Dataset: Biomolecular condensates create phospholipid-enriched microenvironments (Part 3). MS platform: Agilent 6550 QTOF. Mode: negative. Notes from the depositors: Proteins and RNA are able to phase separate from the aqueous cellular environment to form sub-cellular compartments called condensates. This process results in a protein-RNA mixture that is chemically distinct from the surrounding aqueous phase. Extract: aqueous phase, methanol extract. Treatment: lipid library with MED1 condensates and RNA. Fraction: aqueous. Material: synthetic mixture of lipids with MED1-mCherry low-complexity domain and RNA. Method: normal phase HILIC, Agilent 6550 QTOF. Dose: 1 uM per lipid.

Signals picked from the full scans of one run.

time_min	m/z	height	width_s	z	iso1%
9.26	116.035	1.9e4	9	-	-
9.26	227.037	1.8e4	7	-	-
9.28	229.074	2.1e4	6	-	-
9.39	655.168	3.2e4	10	-	-
9.54	523.152	2.9e4	5	-	-
9.56	575.145	3.1e4	8	-	-
9.56	217.083	2.4e4	5	-	-
9.56	252.915	2.4e4	11	-	-
9.58	141.017	2.6e4	14	-	-
9.61	256.236	2.9e4	18	-	-
9.61	185.057	2.5e4	12	-	-
9.61	157.123	2.3e4	12	-	-
9.63	379.252	2.7e4	12	-	-
9.63	351.220	2.7e4	12	-	-
9.63	161.021	2.7e4	19	-	-
9.63	241.217	2.6e4	16	-	-
9.63	171.139	2.5e4	14	-	-
9.63	176.935	2.4e4	11	-	-
9.63	138.986	2.3e4	33	-	-
9.63	154.948	2.2e4	10	-	-
9.63	242.987	1.8e4	8	-	-
9.64	344.000	3.6e4	16	-	-
9.64	170.082	3.6e4	12	-	-
9.64	247.094	3.4e4	12	-	-
9.64	131.035	2.9e4	18	-	-
9.64	344.039	2.6e4	11	-	-
9.64	199.170	2.4e4	13	-	-
9.64	190.035	2.3e4	10	-	-
9.66	444.405	3.3e4	8	-	-
9.66	293.891	2.1e4	6	-	-
9.66	405.158	2.0e4	8	-	-
9.68	186.974	2.5e4	16	-	-
9.68	127.076	1.8e4	10	-	-
9.69	252.015	3.7e4	36	-	-
9.69	207.139	2.6e4	18	-	-
9.69	373.010	2.0e4	8	-	-
9.69	253.003	1.8e4	4	-	-
9.69	160.025	1.7e4	5	-	-
9.71	94.981	2.3e4	12	-	-
9.72	618.187	2.4e4	4	-	-
